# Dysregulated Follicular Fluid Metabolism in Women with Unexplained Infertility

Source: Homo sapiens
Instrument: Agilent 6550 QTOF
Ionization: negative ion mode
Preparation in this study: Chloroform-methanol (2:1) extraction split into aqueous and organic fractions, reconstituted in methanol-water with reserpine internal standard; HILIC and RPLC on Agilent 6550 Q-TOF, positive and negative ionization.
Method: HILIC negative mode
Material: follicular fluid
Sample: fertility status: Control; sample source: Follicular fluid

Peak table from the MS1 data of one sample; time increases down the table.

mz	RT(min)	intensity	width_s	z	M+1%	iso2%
578.9430	3.29	8.5e2	18	-	-	-
939.0900	3.29	8.3e2	10	-	-	-
516.9708	3.29	7.5e2	15	-	-	-
549.9467	3.29	7.4e2	14	-	-	-
466.0334	3.29	7.3e2	13	-	-	-
933.0762	3.29	7.1e2	10	-	-	-
542.9768	3.29	7.0e2	10	-	-	-
294.0689	3.29	6.9e2	14	-	-	-
337.9215	3.29	6.9e2	13	-	-	-
490.9894	3.29	6.6e2	10	-	-	-
571.9272	3.29	6.5e2	18	-	-	-
317.0984	3.29	6.2e2	61	-	-	-
312.8803	3.29	6.0e2	13	-	-	-
507.0109	3.29	5.1e2	20	-	-	-
113.0225	3.29	4.7e2	15	-	-	-
545.9523	3.29	4.4e2	13	-	-	-
509.0341	3.29	4.3e2	8	-	-	-
562.0072	3.29	4.0e2	10	-	-	-
598.9592	3.29	3.8e2	14	-	-	-
573.9801	3.29	3.6e2	11	-	-	-
263.8486	3.35	1.1e3	42	-	-	-
186.8702	3.35	1.1e3	39	-	-	-
335.9228	3.35	1.0e3	13	-	-	-
265.8486	3.35	9.6e2	47	-	-	-
258.8186	3.35	9.5e2	32	-	-	-
536.9575	3.35	9.3e2	13	-	-	-
253.8244	3.35	9.1e2	20	-	-	-
228.0979	3.35	9.0e2	13	-	-	-
499.0038	3.35	8.8e2	18	-	-	-
371.8999	3.35	8.6e2	25	-	-	-
685.1588	3.35	8.2e2	16	-	-	-
499.9724	3.35	7.6e2	14	-	-	-
143.0458	3.35	7.0e2	8	-	-	-
580.9347	3.35	7.0e2	12	-	-	-
955.0570	3.35	6.3e2	10	-	-	-
210.0863	3.35	6.3e2	12	-	-	-
548.9484	3.35	6.2e2	17	-	-	-
300.0452	3.35	5.5e2	14	-	-	-
515.0337	3.35	4.8e2	17	-	-	-
575.9700	3.35	4.6e2	14	-	-	-
